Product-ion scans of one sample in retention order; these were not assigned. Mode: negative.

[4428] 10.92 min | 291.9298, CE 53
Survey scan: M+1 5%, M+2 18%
<pre>
79.9578	999
124.0088	406
</pre>

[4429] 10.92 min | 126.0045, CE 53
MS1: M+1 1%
<pre>
81.9537	999
81.9612	131
126.0047	351
</pre>

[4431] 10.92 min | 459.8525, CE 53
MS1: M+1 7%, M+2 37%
<pre>
79.9578	999
124.0088	540
</pre>

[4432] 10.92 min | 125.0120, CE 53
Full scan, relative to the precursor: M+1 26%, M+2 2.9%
<pre>
79.9578	999
80.9573	314
80.9620	51
125.0132	268
</pre>

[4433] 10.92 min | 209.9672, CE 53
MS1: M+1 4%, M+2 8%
<pre>
79.9577	999
81.9536	603
81.9613	89
124.0088	368
126.0046	197
</pre>

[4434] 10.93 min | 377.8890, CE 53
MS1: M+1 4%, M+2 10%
<pre>
79.9578	999
81.9537	140
91.9903	64
124.0088	393
126.0049	61
</pre>

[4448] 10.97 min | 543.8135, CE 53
<pre>
57.9271	55
79.9578	999
91.9889	153
91.9943	130
107.9786	67
124.0090	464
</pre>

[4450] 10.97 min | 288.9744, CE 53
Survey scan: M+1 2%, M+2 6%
<pre>
79.9578	999
81.9537	327
81.9613	50
124.0089	280
126.0048	120
</pre>

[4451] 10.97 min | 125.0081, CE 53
<pre>
79.9578	999
80.9573	300
80.9620	37
</pre>

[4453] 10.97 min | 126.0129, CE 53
<pre>
81.9536	999
81.9612	132
126.0130	51
</pre>

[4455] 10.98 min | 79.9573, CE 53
<pre>
66.8135	85
79.9577	999
</pre>

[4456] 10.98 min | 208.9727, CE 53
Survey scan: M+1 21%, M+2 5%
<pre>
79.9578	999
80.9573	223
80.9619	35
124.0085	110
125.0135	163
</pre>

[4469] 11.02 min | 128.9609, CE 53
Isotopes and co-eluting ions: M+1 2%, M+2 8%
<pre>
51.0479	679
52.6166	823
53.9086	707
59.1186	994
73.9399	890
82.7117	966
92.2667	999
</pre>

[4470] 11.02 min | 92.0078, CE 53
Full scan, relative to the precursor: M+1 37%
<pre>
56.0659	874
63.9555	999
</pre>

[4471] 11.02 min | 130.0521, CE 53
<pre>
91.9933	213
128.0370	319
130.0524	999
</pre>

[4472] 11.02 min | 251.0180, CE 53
<pre>
79.9579	999
81.9537	662
81.9623	131
91.9893	92
124.0089	308
126.0047	240
127.0689	63
</pre>

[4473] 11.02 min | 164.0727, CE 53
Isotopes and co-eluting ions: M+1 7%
<pre>
55.9098	439
61.8192	409
63.1185	374
64.6420	367
65.1100	480
83.8458	392
91.9916	566
124.4380	579
147.0467	999
</pre>

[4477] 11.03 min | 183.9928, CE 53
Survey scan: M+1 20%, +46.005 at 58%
<pre>
66.9477	145
68.9958	999
69.9994	517
113.9903	210
</pre>

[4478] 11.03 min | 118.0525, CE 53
<pre>
72.0093	421
74.0247	999
81.9784	414
97.9533	451
</pre>

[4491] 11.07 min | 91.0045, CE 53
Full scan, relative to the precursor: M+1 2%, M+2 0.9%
<pre>
52.1133	868
79.2005	999
</pre>

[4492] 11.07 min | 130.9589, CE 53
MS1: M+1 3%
<pre>
52.8478	779
58.8617	869
61.8150	806
62.0527	839
90.2270	969
116.8923	999
</pre>

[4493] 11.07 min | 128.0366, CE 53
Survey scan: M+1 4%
<pre>
65.4970	58
76.6193	54
91.9935	103
97.7453	69
106.6174	72
108.0759	75
128.0369	999
</pre>

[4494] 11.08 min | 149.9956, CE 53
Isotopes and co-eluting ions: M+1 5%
<pre>
56.5925	582
91.9879	688
91.9934	999
111.2388	663
117.6569	684
149.9952	819
</pre>

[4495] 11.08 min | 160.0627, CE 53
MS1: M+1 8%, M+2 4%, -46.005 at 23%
<pre>
50.1082	304
50.8418	345
55.4202	356
61.2536	338
62.6030	340
65.2147	316
66.2384	325
70.3446	315
97.5710	422
116.0732	999
133.4670	367
160.0630	608
</pre>

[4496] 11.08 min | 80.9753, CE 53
<pre>
54.0754	911
66.5814	999
</pre>

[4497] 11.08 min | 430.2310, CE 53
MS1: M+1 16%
<pre>
73.0414	511
145.1005	668
167.8439	241
174.9693	254
212.8326	226
217.1210	233
257.1992	440
430.2352	999
</pre>

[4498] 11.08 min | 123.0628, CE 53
<pre>
75.0133	590
77.0288	999
79.9577	113
91.9916	94
123.0630	330
</pre>

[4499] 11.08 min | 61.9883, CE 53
<pre>
61.9883	999
</pre>

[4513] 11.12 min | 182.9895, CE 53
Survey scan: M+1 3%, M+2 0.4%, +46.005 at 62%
<pre>
68.9959	999
112.9871	232
</pre>

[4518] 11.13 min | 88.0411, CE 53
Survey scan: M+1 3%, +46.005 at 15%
<pre>
58.0283	28
59.5409	27
63.6693	31
74.9792	36
88.0411	999
</pre>

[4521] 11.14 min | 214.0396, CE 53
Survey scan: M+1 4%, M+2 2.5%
<pre>
72.0093	504
74.0250	913
118.0525	999
175.2031	118
</pre>

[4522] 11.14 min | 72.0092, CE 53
<pre>
53.6213	923
54.5315	999
</pre>

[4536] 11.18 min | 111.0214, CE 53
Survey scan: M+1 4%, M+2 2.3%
<pre>
50.1061	56
58.1358	71
63.3934	63
68.8236	76
69.1525	71
78.9597	169
83.6886	65
86.7493	72
91.9919	95
92.5263	84
111.0215	999
</pre>

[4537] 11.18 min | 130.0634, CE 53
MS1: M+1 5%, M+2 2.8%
<pre>
88.0411	999
</pre>

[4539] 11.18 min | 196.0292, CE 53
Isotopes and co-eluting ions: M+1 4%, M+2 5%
<pre>
79.9578	999
80.9657	190
91.9909	32
124.0088	178
136.0088	40
166.0192	86
196.0293	51
</pre>

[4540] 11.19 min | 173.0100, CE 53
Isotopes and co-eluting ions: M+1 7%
<pre>
70.9596	272
71.0141	941
99.0098	265
142.9997	420
154.9492	999
</pre>

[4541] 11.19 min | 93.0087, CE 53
<pre>
51.7650	733
59.1412	649
65.0145	690
65.3554	662
69.3304	764
86.7157	999
93.0104	812
</pre>

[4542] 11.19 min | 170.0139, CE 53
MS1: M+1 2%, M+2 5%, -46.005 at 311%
<pre>
64.0340	30
70.0999	33
79.9577	211
80.9656	999
91.9902	57
170.0142	87
</pre>

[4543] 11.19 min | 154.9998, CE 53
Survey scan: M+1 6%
<pre>
55.0188	999
71.4270	147
71.4952	147
73.3909	172
75.2033	156
77.3727	186
91.9918	299
104.5887	170
122.1922	192
</pre>

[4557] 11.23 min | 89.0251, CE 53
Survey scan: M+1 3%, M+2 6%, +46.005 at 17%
<pre>
58.8751	12
71.0140	20
75.5842	13
75.9285	14
84.7807	17
89.0251	999
</pre>

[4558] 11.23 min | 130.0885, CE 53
<pre>
88.0411	999
</pre>

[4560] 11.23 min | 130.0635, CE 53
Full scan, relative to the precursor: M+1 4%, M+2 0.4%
<pre>
88.0411	547
89.0383	130
89.0443	999
91.9909	48
</pre>

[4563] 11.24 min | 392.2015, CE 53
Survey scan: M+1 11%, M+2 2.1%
<pre>
88.0412	999
91.9915	57
130.0642	67
</pre>

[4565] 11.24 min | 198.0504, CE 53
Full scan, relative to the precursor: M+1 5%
<pre>
60.7894	94
66.6164	95
88.0412	999
88.5284	94
91.9918	180
102.8002	125
172.8705	112
</pre>

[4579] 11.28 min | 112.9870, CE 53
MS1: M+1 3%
<pre>
68.9959	999
80.9642	127
108.8739	30
112.9875	37
</pre>

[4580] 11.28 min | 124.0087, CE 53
<pre>
64.7610	84
76.2832	114
77.4192	94
77.8567	106
78.7434	96
79.9578	999
89.2367	82
117.2678	97
124.0088	251
</pre>

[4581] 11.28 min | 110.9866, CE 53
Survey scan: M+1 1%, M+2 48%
<pre>
78.9595	999
</pre>

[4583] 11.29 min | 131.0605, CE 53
<pre>
88.0411	568
89.0444	999
</pre>

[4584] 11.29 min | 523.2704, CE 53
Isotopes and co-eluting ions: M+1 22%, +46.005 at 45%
<pre>
88.0411	999
130.0636	73
261.1316	52
337.3266	31
</pre>

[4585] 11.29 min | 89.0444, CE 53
<pre>
52.7554	889
54.1833	875
61.6343	830
69.5715	963
70.5011	914
73.1676	999
</pre>

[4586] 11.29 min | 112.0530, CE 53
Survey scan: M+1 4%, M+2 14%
<pre>
78.9595	719
91.9882	95
91.9930	132
96.0213	151
97.0293	271
112.0530	999
</pre>

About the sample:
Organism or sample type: Mus musculus
MS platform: Thermo Q Exactive Orbitrap
Preparation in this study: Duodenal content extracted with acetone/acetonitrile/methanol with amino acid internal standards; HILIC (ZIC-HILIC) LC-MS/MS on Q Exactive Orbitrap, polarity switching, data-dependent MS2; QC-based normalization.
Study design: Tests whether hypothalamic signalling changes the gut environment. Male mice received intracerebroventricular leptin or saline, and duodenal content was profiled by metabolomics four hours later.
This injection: time: 4 h after injection; material: duodenum intestinal content; treatment: vehicle (saline); treatment group: Vehicle
Project: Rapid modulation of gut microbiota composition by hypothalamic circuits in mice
